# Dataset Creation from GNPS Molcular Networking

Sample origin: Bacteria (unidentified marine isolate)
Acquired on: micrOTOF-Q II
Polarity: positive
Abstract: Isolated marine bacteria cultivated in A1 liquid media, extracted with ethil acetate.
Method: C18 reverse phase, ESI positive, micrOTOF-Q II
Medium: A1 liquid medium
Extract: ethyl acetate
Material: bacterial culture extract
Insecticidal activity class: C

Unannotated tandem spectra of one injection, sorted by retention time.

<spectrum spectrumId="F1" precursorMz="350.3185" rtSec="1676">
<Mz>89.0530 91.0476 107.0692 127.1455 133.0849 134.0836 151.0967 152.1017 333.2946 334.2952</Mz>
<I>69 37 200 101 447 40 999 76 674 185</I>
</spectrum>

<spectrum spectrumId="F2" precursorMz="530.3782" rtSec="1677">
<Mz>89.0531 103.0472 119.0796 133.0818 265.1680 271.1565 283.1747 285.2692 291.2293 292.2375 311.1852 327.1985 328.1967 329.1988 329.3152 359.2020 360.2105 371.2219 415.2480 459.2935 485.3365 486.3308 495.3577 510.3971 511.4043 513.3692 514.3895 515.3715</Mz>
<I>116 104 86 499 119 134 93 128 999 198 509 133 245 104 147 618 119 106 107 88 161 93 94 170 159 245 118 86</I>
</spectrum>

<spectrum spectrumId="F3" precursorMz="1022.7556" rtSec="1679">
<Mz>115.0711 117.0897 292.2063 324.2452 349.2490 355.2755 357.1215 358.1413 361.3499 367.2491 373.1151 398.1650 409.2853 465.3384 466.3276 524.3954 585.1247 622.5149 650.2889 693.3160 697.4948 729.4781 785.5612 1000.1179 1005.7233 1006.7092 1007.6824 1022.7562</Mz>
<I>24 62 17 14 53 19 30 16 14 28 17 29 24 18 15 21 15 15 15 32 17 14 15 14 71 46 29 999</I>
</spectrum>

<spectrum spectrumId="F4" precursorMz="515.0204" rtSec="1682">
<Mz>105.0673 112.0723 133.0860 261.1190 277.2021 283.1761 285.2802 291.2303 292.2411 306.2581 309.2083 311.2619 327.1963 328.2159 329.3094 337.2831 353.2052 383.2683 415.2613 459.2750 480.3425 481.3225 495.3188 495.4500 504.3369 512.5031 513.3301 513.5016</Mz>
<I>204 164 643 190 247 253 465 344 210 287 178 169 382 169 379 161 347 603 227 545 368 241 353 187 175 999 207 907</I>
</spectrum>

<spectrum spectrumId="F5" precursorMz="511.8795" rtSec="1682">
<Mz>95.0829 109.0996 110.0526 114.0761 115.0972 117.0939 125.0077 126.0954 131.0456 144.0989 283.1758 285.2785 290.9957 299.1186 327.2004 347.2224 349.2747 369.2172 394.2367 401.4016 422.3594 431.3410 457.2983 461.1036 494.4462 495.3313 495.4673 509.5526</Mz>
<I>496 624 349 328 288 483 308 288 375 382 449 590 302 355 610 322 503 355 308 288 335 409 315 302 999 670 315 516</I>
</spectrum>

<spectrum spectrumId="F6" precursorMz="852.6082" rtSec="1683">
<Mz>101.0528 109.1040 112.0715 119.0822 275.1888 283.2677 289.2371 292.0595 293.2688 302.1145 355.2813 359.1863 371.1017 379.2796 386.3587 396.2373 426.7606 450.3534 455.3280 520.1740 542.1760 578.5103 652.1672 778.5366 806.4142 836.6155 838.4889 852.6063</Mz>
<I>363 590 363 363 372 436 409 545 381 390 345 345 409 454 345 472 390 381 436 418 808 418 436 518 363 418 390 999</I>
</spectrum>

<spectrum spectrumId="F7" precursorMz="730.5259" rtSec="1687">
<Mz>95.0888 133.1044 255.2269 256.2301 277.7198 290.2726 297.1646 309.1773 311.2425 312.2426 357.1560 373.1095 387.3187 418.2921 439.2544 444.2912 633.4548 634.4525 635.4275 644.1523 712.4003 713.4958 714.4979 715.4724 727.5007 728.4307 728.5919 730.5273</Mz>
<I>39 40 462 153 57 45 73 58 70 81 97 58 55 52 41 44 785 308 80 51 44 230 122 58 73 58 76 999</I>
</spectrum>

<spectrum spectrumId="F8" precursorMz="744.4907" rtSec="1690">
<Mz>113.0586 117.0894 133.0856 265.1604 274.1802 285.2768 286.2711 295.6855 309.1900 327.7635 328.2550 329.3007 330.3074 349.7699 350.2740 353.2164 371.7910 485.2934 634.8799 635.3875 732.9989 733.5029 734.0079 734.5042 741.5115 742.0118 742.5113 744.4852</Mz>
<I>51 104 364 54 82 175 52 57 89 91 77 143 42 65 52 56 42 42 45 69 122 280 130 68 434 999 515 170</I>
</spectrum>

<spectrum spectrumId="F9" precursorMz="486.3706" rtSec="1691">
<Mz>103.0503 107.0479 109.0934 121.0662 133.0817 247.1996 283.1823 284.1837 285.1701 291.2258 292.2288 293.1827 301.2646 305.2432 306.2480 311.1770 315.1776 316.1783 329.1883 331.2571 335.2543 345.2871 349.2753 441.3524 451.3283 467.3882 469.3498 486.3664</Mz>
<I>90 124 90 175 262 88 103 138 203 357 151 144 86 999 119 281 690 199 655 88 356 87 126 108 126 124 518 170</I>
</spectrum>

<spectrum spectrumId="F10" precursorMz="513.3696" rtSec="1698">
<Mz>99.0769 105.0701 260.1715 263.1612 267.1111 271.3036 291.2239 292.2346 328.1888 343.2334 345.1963 355.2807 361.2331 363.2308 371.2321 373.1204 379.3459 393.2595 398.1595 432.3549 433.3185 481.2903 494.4431 498.3434 510.3855 510.5572 511.5636 511.8064</Mz>
<I>74 119 82 68 72 74 74 86 108 88 86 74 999 77 90 115 90 467 68 71 68 182 83 68 80 355 228 135</I>
</spectrum>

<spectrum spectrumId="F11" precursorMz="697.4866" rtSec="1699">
<Mz>89.0545 117.0888 133.0831 252.1569 265.1571 275.2141 276.1535 285.2747 286.2752 295.6879 297.2390 305.7441 309.1896 317.7037 327.7560 328.2516 329.2998 330.3046 349.7706 353.2148 397.2473 435.3628 590.8583 591.3586 688.9630 689.4691 689.9671 697.4877</Mz>
<I>82 256 381 85 176 91 83 443 142 195 117 146 380 121 288 97 407 126 169 330 89 99 126 115 455 313 173 999</I>
</spectrum>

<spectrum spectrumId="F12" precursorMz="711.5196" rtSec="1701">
<Mz>102.0469 130.0408 354.2577 355.2790 356.2875 357.1683 358.1518 358.2705 359.1394 359.2733 371.2183 394.2923 425.2138 467.3426 468.3501 475.2866 523.0496 523.4785 524.4603 580.4294 581.4221 585.5779 628.4998 629.4866 630.6128 633.4552 634.4540 708.4818</Mz>
<I>61 74 190 224 66 138 63 999 55 239 59 70 142 595 216 55 57 130 78 435 169 56 85 139 56 167 88 123</I>
</spectrum>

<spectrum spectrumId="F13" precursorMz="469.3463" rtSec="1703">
<Mz>97.0634 105.0872 119.0861 126.1128 132.0579 133.0805 261.1495 281.1847 282.2791 283.1699 291.2220 297.1749 333.2603 373.3560 380.3046 398.1124 406.3060 415.3284 417.2701 433.3182 442.1559 446.1295 451.4229 452.3904 454.3929 466.5253 467.4394 467.5397</Mz>
<I>450 709 430 440 420 999 529 539 430 799 569 659 460 420 420 519 539 589 450 939 460 889 859 739 569 480 529 500</I>
</spectrum>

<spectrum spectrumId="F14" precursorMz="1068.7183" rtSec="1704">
<Mz>340.2616 342.2119 343.2053 352.2423 360.2155 370.2541 371.2576 455.2793 456.2880 473.2951 483.3383 484.3422 540.3730 586.3685 587.3878 596.4211 681.4595 699.4641 700.4655 701.4733 709.5064 710.5133 824.4954 937.6105 938.6003 1050.7157 1051.7106 1068.7063</Mz>
<I>96 245 106 81 97 999 229 439 119 108 686 303 91 154 107 257 66 950 434 120 335 148 89 185 90 99 60 976</I>
</spectrum>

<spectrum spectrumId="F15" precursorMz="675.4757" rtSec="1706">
<Mz>97.0986 117.0873 133.0857 265.1584 285.2756 286.2756 291.2299 295.6837 309.1877 327.2003 327.7655 329.3008 330.2101 330.2885 349.7728 353.2186 371.7805 397.2434 441.2678 525.3784 568.8495 569.3502 583.4264 659.4683 660.4617 666.9593 667.4557 672.5272</Mz>
<I>159 413 691 253 999 170 286 181 380 203 357 792 282 173 341 449 172 284 200 365 249 153 209 396 164 570 315 180</I>
</spectrum>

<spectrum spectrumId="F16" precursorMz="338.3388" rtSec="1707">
<Mz>91.0470 95.0849 96.0858 100.0787 109.0928 110.0541 110.1179 114.1150 129.0578 139.1055 149.0988 166.1364 173.2075 278.3429 279.2865 280.7190 281.2906 282.2720 289.2552 298.2322 302.9079 303.2881 304.3097 319.2707 321.3015 322.2645 322.9162 338.3392</Mz>
<I>232 207 131 156 368 459 242 232 161 166 121 136 106 187 161 81 166 177 156 166 101 419 202 131 308 399 101 999</I>
</spectrum>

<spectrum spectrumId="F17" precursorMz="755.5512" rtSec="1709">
<Mz>102.0510 268.2612 338.3350 355.2773 358.2677 359.2723 360.2799 370.2821 398.2860 411.3606 423.2986 511.3745 512.3698 624.4575 625.4584 626.4441 672.5204 737.5489</Mz>
<I>171 97 45 63 999 252 44 49 252 47 40 599 185 524 229 79 36 41</I>
</spectrum>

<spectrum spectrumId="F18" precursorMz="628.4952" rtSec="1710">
<Mz>117.0543 273.2422 274.2464 276.2153 279.1757 282.1901 300.3080 311.2488 317.2636 323.1856 331.2155 355.2084 361.3069 362.3018 379.3000 380.3018 399.2502 419.3238 437.3355 451.3287 477.3907 539.4070 580.3295 611.4633 612.4783 615.4263 626.4441 628.4944</Mz>
<I>69 642 180 64 65 75 66 70 132 68 87 64 115 87 229 138 72 159 63 83 71 122 74 410 133 99 65 999</I>
</spectrum>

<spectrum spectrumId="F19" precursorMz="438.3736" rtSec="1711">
<Mz>133.0833 151.0970 239.1452 315.2842 357.1332 377.3323 421.3506 422.3590</Mz>
<I>460 47 95 64 49 36 999 214</I>
</spectrum>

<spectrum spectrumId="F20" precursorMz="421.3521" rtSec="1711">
<Mz>95.0753 99.0736 101.0529 105.0665 109.1011 110.1245 120.0940 121.0225 127.1125 146.0982 149.0202 157.0046 278.2181 279.2225 285.2184 295.2234 296.2197 302.0922 313.2131 352.1941 361.1517 366.2934 373.2008 382.2475 393.2152 403.2974 419.2533 419.3464</Mz>
<I>50 62 84 75 844 51 63 269 999 71 378 62 82 59 57 63 165 68 51 66 74 54 66 56 71 82 84 78</I>
</spectrum>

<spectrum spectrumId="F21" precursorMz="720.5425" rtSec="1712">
<Mz>91.0496 107.0755 117.0875 121.0644 131.0627 133.0854 147.0832 287.2397 291.2273 299.1817 316.1161 317.2414 333.2473 335.2521 336.2540 349.2608 385.2176 443.2644 463.3413 511.3523 569.4044 570.4015 577.5226 627.4536 628.4435 703.4986 704.5085 705.5183</Mz>
<I>93 95 94 270 88 85 132 89 344 98 112 113 108 416 140 122 116 330 102 141 951 404 122 298 102 999 419 84</I>
</spectrum>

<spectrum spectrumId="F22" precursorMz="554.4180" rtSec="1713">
<Mz>95.0803 133.1076 255.2282 256.2345 267.1593 299.2488 343.2816 361.2767 371.2291 381.3291 432.3584 536.3657 537.3979 538.3925 539.3901 551.6400 552.3417 552.6044</Mz>
<I>47 42 999 275 36 49 51 45 36 32 39 58 268 67 61 59 50 95</I>
</spectrum>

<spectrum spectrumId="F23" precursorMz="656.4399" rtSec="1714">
<Mz>117.0892 131.0686 133.0842 134.0935 177.1142 252.1630 265.1669 283.1729 285.2767 286.2787 309.1896 327.7584 328.2762 329.2997 330.3030 349.7729 353.2201 397.2429 398.2420 441.2659 547.3353 641.4871 644.9394 645.4453 653.4531 653.9595 654.4670 656.4337</Mz>
<I>268 98 999 95 82 86 166 101 362 140 241 104 437 398 196 99 168 107 94 87 126 281 108 274 210 267 171 103</I>
</spectrum>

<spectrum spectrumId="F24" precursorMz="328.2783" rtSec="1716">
<Mz>91.0494 95.0199 95.0799 99.0747 101.0905 105.9742 109.0999 111.0011 111.1113 113.0626 116.0756 137.1272 269.0991 275.2747 276.2765 279.0654 283.2740 287.0310 291.2108 292.2478 299.7041 310.2630 311.2981 326.2119 326.3249</Mz>
<I>226 178 924 308 75 68 999 308 643 144 356 479 198 342 274 82 308 185 150 308 246 404 356 226 178</I>
</spectrum>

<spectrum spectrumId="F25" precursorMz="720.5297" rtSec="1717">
<Mz>105.0694 107.0816 119.0799 121.0599 131.0691 135.0764 247.2101 261.2174 291.2325 292.2333 299.1865 311.2464 317.2361 331.2622 333.2391 335.2538 357.2244 423.3188 443.2620 529.3817 569.4007 570.4043 627.4421 628.4529 703.4960 704.4935 705.4884 720.5232</Mz>
<I>20 15 25 26 27 18 16 17 54 16 14 18 28 20 13 66 16 14 33 13 226 75 49 15 183 96 27 999</I>
</spectrum>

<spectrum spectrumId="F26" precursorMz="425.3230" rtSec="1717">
<Mz>105.0760 109.0950 111.0420 121.0485 129.0678 149.0251 221.0289 269.2323 270.0768 277.0803 290.2429 291.2384 307.2196 308.3153 313.1021 327.0578 355.2723 373.2618 374.2744 377.3307 378.2495 380.2671 392.3578 407.3149 408.3549 410.3724 422.8995 423.3117</Mz>
<I>54 56 56 60 59 111 48 77 48 56 56 270 155 48 63 49 63 51 49 99 58 58 52 81 51 66 52 999</I>
</spectrum>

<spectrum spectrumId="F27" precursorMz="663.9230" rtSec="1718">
<Mz>107.0816 133.0929 263.1142 265.1660 283.2592 284.1376 285.2773 311.2453 329.3004 333.2109 335.1687 338.2267 350.2641 351.2599 352.2554 393.2171 397.2399 513.4238 549.4377 567.4665 568.4512 569.4041 584.4594 645.4501 646.4437 655.3940 661.4789 663.9222</Mz>
<I>403 403 152 152 158 288 148 227 288 215 632 186 999 168 197 172 247 154 215 158 213 174 569 184 154 154 203 430</I>
</spectrum>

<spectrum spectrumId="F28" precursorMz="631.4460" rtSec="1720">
<Mz>117.0878 133.0851 177.1099 265.1639 283.1751 285.2772 306.2462 309.1876 327.1996 327.7559 329.3020 330.3020 353.2141 355.2198 371.2250 373.3266 395.3634 397.2421 413.3741 414.3719 481.3459 516.3079 524.8305 615.4330 622.9355 623.4265 623.9216 631.4417</Mz>
<I>251 999 103 183 139 533 126 312 120 182 489 143 247 114 115 97 109 262 328 221 128 127 152 193 230 172 109 250</I>
</spectrum>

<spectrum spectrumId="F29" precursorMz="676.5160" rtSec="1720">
<Mz>121.0610 131.0758 135.0871 147.0787 261.2253 265.1652 285.2727 289.2366 291.2312 292.2311 293.1759 313.2000 323.1780 331.2628 335.2503 350.2645 351.2632 379.2825 399.2321 400.2358 443.2607 467.3330 525.3761 526.3743 583.4207 659.4675 660.4780 661.4595</Mz>
<I>179 113 83 113 101 88 90 114 884 154 97 205 165 99 187 800 124 98 592 116 106 198 786 324 141 999 390 169</I>
</spectrum>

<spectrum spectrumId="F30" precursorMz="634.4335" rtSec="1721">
<Mz>89.0546 113.0560 117.0881 131.0681 133.0847 265.1635 274.1737 275.2161 283.1756 285.2764 286.2810 295.6836 305.7542 309.1913 327.1974 329.3012 330.3011 349.7734 353.2133 355.2162 397.2409 608.3842 622.9296 623.4305 623.9384 631.4348 631.9423 632.4628</Mz>
<I>67 78 198 123 999 110 71 70 84 417 136 65 64 181 67 302 102 74 102 69 141 65 86 179 66 109 133 188</I>
</spectrum>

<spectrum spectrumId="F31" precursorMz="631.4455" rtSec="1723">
<Mz>89.0552 117.0906 133.0849 177.1144 252.1630 265.1653 283.1737 285.2759 286.2790 297.2252 309.1891 327.2064 327.7592 329.3040 330.3064 349.7674 353.2175 355.2231 397.2453 413.3743 485.2964 516.3110 524.8264 525.3298 615.4354 622.9323 623.4359 631.4474</Mz>
<I>65 242 999 81 66 117 66 455 99 78 253 66 152 335 87 74 164 73 140 92 69 90 78 85 67 216 151 152</I>
</spectrum>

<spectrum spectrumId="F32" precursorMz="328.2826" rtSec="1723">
<Mz>91.0492 95.0801 96.0805 97.0947 98.0994 98.9763 103.0508 109.0989 110.9365 111.1119 123.1133 130.0663 179.1680 253.2505 266.2817 267.2703 268.2850 269.2887 275.2758 282.3002 293.2810 308.3086 309.2927 310.2859 311.3007 312.2841 313.1873 326.3049</Mz>
<I>83 697 120 359 213 98 94 999 104 379 211 89 81 94 614 568 89 85 91 107 137 178 181 128 141 270 107 183</I>
</spectrum>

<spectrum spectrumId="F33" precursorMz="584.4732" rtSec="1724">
<Mz>107.0737 120.0855 125.0709 133.0847 135.0725 256.2051 273.2398 285.3282 291.2195 311.1745 317.2673 328.2743 329.1925 335.2734 363.2749 371.2169 375.3122 399.2743 427.3120 437.3280 462.3106 545.2936 549.3675 567.4447 568.4554 571.4308 581.4064 581.6098</Mz>
<I>207 158 152 155 149 149 999 168 162 314 563 372 223 592 152 352 420 175 165 204 229 181 229 744 507 236 197 391</I>
</spectrum>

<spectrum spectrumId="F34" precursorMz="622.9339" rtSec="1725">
<Mz>105.0695 107.0802 117.0875 130.0343 133.1195 141.1514 266.2007 270.7222 285.2752 286.2796 289.2695 299.3023 300.3204 311.2524 356.2986 362.2051 373.2482 400.2516 410.2816 411.3654 413.4241 427.3434 465.5198 470.2751 485.5087 567.4535 607.4700 620.4449</Mz>
<I>413 365 544 317 344 427 324 351 985 331 351 627 310 599 317 324 565 338 317 407 365 538 331 331 351 434 358 999</I>
</spectrum>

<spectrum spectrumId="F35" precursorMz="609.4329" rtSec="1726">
<Mz>117.0889 125.1292 133.0855 265.1649 283.1767 285.2779 286.2854 297.2345 309.1892 327.1931 327.7500 328.2488 329.3009 330.2952 353.2135 355.0672 391.3453 397.2399 435.3629 441.2618 485.2866 494.2888 503.3207 547.3281 591.3602 593.4686 600.9178</Mz>
<I>263 103 999 285 139 884 165 148 538 281 153 102 785 128 418 226 148 285 170 142 115 123 132 100 103 97 230</I>
</spectrum>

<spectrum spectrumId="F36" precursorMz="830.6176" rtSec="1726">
<Mz>110.0768 272.1509 286.0950 289.1487 293.1774 309.2814 357.2874 383.2618 398.1493 420.1673 421.2901 423.2425 425.3455 442.3962 444.2684 447.3234 479.2599 489.3383 505.3730 542.2192 574.3802 625.3246 731.7589 737.4828 813.5749 814.5734 826.8212 830.6066</Mz>
<I>67 61 70 70 62 81 65 70 62 73 65 64 79 87 76 70 67 62 100 62 75 67 65 149 152 139 76 999</I>
</spectrum>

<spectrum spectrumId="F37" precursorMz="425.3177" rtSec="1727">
<Mz>101.0649 104.0597 107.0853 109.0966 117.1028 121.0988 127.0758 133.0877 254.2508 256.2332 289.1270 291.2282 292.2360 305.2570 307.2246 316.1957 331.2102 337.1804 346.7974 361.2491 371.2945 390.2528 391.3472 396.2254 404.4719 407.3405 409.4014 423.3051</Mz>
<I>43 33 59 42 37 42 33 54 40 94 35 252 58 41 34 38 37 44 34 35 67 33 39 36 46 110 33 999</I>
</spectrum>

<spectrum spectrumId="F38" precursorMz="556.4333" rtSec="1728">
<Mz>111.0449 155.0926 272.1483 273.1407 290.1688 300.2923 301.1318 304.1928 311.2497 339.3339 369.3842 371.2236 411.3613 412.3373 413.3452 423.2892 478.2988 514.2430 521.3798 528.4527 538.4199 539.4108 540.4177 541.3989 554.3665 554.5419 554.8935 556.4268</Mz>
<I>138 121 163 671 284 119 389 107 142 146 159 178 194 999 309 130 127 107 213 198 807 665 245 159 153 113 140 932</I>
</spectrum>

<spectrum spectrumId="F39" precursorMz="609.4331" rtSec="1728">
<Mz>89.0543 97.0987 111.1146 117.0905 133.0844 177.1134 265.1647 283.1765 285.2769 286.2773 305.7423 309.1886 310.1903 327.2003 327.7553 329.3033 330.3036 353.2136 397.2421 435.3664 441.2646 494.2970 502.8073 503.3048 591.3586 600.9199 601.4210</Mz>
<I>79 72 83 189 999 88 185 89 464 85 66 274 78 69 89 353 89 273 174 66 104 80 88 80 80 136 82</I>
</spectrum>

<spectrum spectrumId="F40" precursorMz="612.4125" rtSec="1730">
<Mz>97.0982 111.1137 117.0900 131.0675 133.0852 134.0876 135.1026 177.1124 265.1607 285.2776 286.2782 309.1892 310.1927 327.2076 329.3039 330.3111 333.1871 353.2139 377.2094 397.2478 398.2426 415.2510 503.3080 601.4278</Mz>
<I>65 55 203 73 999 99 48 82 127 248 88 160 50 57 286 73 54 164 70 103 50 90 85 61</I>
</spectrum>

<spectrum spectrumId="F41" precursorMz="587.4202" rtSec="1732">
<Mz>117.0897 121.0589 133.0831 265.1653 283.1677 285.2739 291.2310 293.1769 305.2414 309.1890 310.1946 311.1822 312.1845 327.2032 329.3022 330.3084 331.2583 349.2737 353.2213 355.2124 371.2217 397.2361 437.3209 455.3405 480.7769 547.3317 571.4139 572.4324</Mz>
<I>381 203 999 376 175 848 793 215 353 532 172 730 199 207 740 192 260 178 380 219 240 401 355 300 176 229 697 288</I>
</spectrum>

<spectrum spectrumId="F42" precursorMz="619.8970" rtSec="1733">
<Mz>91.0496 102.0842 109.0989 121.0630 133.0813 256.2590 257.2638 258.2741 283.1697 293.2413 308.2497 327.1886 330.3010 348.2720 353.2088 381.2745 397.2579 399.2296 405.3266 469.2738 473.2788 479.2384 507.8553 525.3785 526.3806 601.4489 603.4048 617.3871</Mz>
<I>152 170 165 167 263 999 335 117 143 124 135 133 117 117 248 128 196 411 107 106 111 104 109 239 141 184 150 154</I>
</spectrum>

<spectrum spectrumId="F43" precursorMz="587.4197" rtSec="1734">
<Mz>89.0539 111.1158 117.0902 133.0840 134.0861 177.1093 265.1625 275.2195 283.1763 285.2778 286.2794 297.2336 305.7471 309.1898 311.1890 327.1978 329.3010 330.3089 353.2186 355.2142 397.2387 435.3614 441.2642 472.2871 480.8001 485.2950 547.3291 571.4205</Mz>
<I>98 59 282 999 78 114 209 65 65 466 96 98 62 244 109 134 397 72 234 76 218 80 123 117 66 73 64 113</I>
</spectrum>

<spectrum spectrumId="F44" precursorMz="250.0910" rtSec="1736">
<Mz>91.0539 105.0304 112.0259 113.0149 128.8517 130.0371 145.0699 152.0657 233.0803</Mz>
<I>175 333 171 592 66 999 175 202 123</I>
</spectrum>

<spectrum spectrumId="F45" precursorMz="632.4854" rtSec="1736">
<Mz>105.0684 121.0645 131.0793 133.0875 269.1750 273.2216 287.2389 291.2278 292.2298 293.1703 305.2491 317.2458 331.2616 335.2596 336.2542 337.1996 355.2087 356.2172 380.3350 399.2297 441.3188 481.3520 482.3481 539.4008 540.3975 615.4456 616.4467 617.4365</Mz>
<I>91 160 103 147 369 92 114 436 99 93 89 112 219 494 145 308 807 157 100 106 88 908 251 173 111 999 359 96</I>
</spectrum>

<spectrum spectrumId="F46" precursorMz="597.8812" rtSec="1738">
<Mz>95.0859 97.0571 113.1266 115.0689 136.1060 137.0496 262.1178 285.2755 291.2024 299.2598 311.2893 329.3017 348.2955 353.2060 355.3102 385.2091 397.2400 415.2286 433.4488 517.3490 519.3596 542.1833 542.3602 563.4512 564.5854 570.4347 585.2657 595.3362</Mz>
<I>407 302 540 470 337 331 552 796 389 285 308 999 325 581 296 366 320 290 302 378 302 285 366 296 296 325 401 621</I>
</spectrum>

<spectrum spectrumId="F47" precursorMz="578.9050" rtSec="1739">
<Mz>93.0681 101.0586 105.0648 123.0751 133.0778 150.0687 266.2790 271.2354 272.2129 275.1811 281.2484 283.1794 330.2416 334.2837 337.2308 350.1768 353.3492 355.3659 357.1378 368.2625 377.3607 384.2763 433.4624 445.3129 515.5093 564.3328 576.3901 577.3926</Mz>
<I>550 742 495 586 577 632 550 540 522 412 476 696 632 458 623 834 577 412 999 504 431 421 421 449 449 504 678 733</I>
</spectrum>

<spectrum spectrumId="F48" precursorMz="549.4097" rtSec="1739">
<Mz>97.0595 103.0443 115.0714 117.0905 118.0826 175.1371 176.1177 262.1958 285.1653 291.2126 291.7237 298.3400 349.2513 367.2772 389.2603 407.2977 408.3144 425.3275 427.3045 447.3008 463.3520 465.3358 466.3278 514.3786 523.3803 524.3860 540.3813 547.3668</Mz>
<I>102 127 268 999 102 163 87 107 149 763 121 132 547 258 96 349 111 179 111 84 102 218 91 104 158 92 92 208</I>
</spectrum>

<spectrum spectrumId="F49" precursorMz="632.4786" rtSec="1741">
<Mz>91.0478 105.0692 119.0785 121.0651 131.0724 133.0839 147.0800 269.1716 273.2183 279.1582 287.2348 291.2289 292.2332 293.1758 317.2488 331.2633 335.2584 336.2606 337.2024 338.2014 355.2078 356.2131 423.3061 481.3487 482.3516 539.3881 615.4396 616.4437</Mz>
<I>75 129 79 184 119 127 76 378 87 83 69 454 99 123 131 216 693 147 284 94 940 237 85 948 321 193 999 410</I>
</spectrum>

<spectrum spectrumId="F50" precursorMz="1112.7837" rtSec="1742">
<Mz>111.1171 115.0781 117.0880 125.1292 133.0860 285.2866 311.2991 316.1119 374.2007 413.2984 570.3611 637.3823 692.3248 743.5524 1095.7057 1096.7496 1098.6738 1104.6112 1112.7832</Mz>
<I>10 11 37 5 89 6 5 6 6 6 16 5 5 7 8 6 14 5 999</I>
</spectrum>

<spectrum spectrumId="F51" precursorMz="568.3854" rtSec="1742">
<Mz>89.0569 97.0990 111.1161 117.0890 131.0668 133.0849 134.0866 177.1129 265.1622 283.1721 285.2767 286.2777 309.1901 310.1936 327.2036 329.3014 330.3011 333.1874 353.2146 371.2256 377.2173 397.2408 421.2327 441.2711 459.2736 503.2996 547.3335 566.6152</Mz>
<I>91 46 62 279 117 999 89 83 125 96 218 94 185 57 54 170 87 69 138 72 83 72 57 52 54 60 59 209</I>
</spectrum>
